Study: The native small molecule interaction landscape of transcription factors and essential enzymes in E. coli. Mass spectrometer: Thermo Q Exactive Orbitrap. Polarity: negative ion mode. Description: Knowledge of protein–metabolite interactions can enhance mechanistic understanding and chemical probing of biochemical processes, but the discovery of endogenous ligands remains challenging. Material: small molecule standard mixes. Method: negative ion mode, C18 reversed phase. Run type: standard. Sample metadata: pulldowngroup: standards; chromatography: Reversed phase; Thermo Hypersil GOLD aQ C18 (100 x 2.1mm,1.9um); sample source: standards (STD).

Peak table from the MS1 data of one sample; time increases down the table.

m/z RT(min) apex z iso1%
422.838 0.32 5.0e3 - -
602.994 0.34 2.9e4 - -
453.020 0.35 8.0e4 - -
170.960 0.35 3.7e4 - -
272.924 0.35 1.6e4 - -
202.868 0.35 1.5e4 - -
243.029 0.37 1.1e5 - -
229.014 0.37 6.8e4 - -
238.895 0.37 5.1e4 - -
245.018 0.37 4.3e4 - -
214.909 0.37 3.0e4 - -
194.922 0.37 1.4e4 - -
165.836 0.39 1.1e5 - -
250.912 0.39 9.4e4 - -
292.986 0.39 7.2e4 - -
445.089 0.39 6.0e4 - -
399.083 0.39 5.9e4 - -
188.069 0.39 5.4e4 - -
252.909 0.39 5.2e4 - -
268.887 0.39 5.0e4 - -
222.917 0.39 4.0e4 - -
342.994 0.39 3.7e4 - -
341.030 0.39 3.6e4 - -
413.099 0.39 3.1e4 - -
400.067 0.39 2.9e4 - -
166.923 0.41 1.0e5 - -
254.898 0.41 9.1e4 - -
252.901 0.41 8.8e4 - -
338.999 0.41 8.4e4 - -
238.998 0.41 7.0e4 - -
253.014 0.41 6.9e4 - -
228.983 0.41 6.0e4 - -
241.011 0.41 5.1e4 - -
354.977 0.41 5.0e4 - -
237.036 0.41 4.7e4 - -
372.987 0.41 3.8e4 - -
223.020 0.41 3.7e4 - -
226.965 0.43 1.0e5 - -
234.935 0.43 9.9e4 - -
228.036 0.43 9.9e4 - -
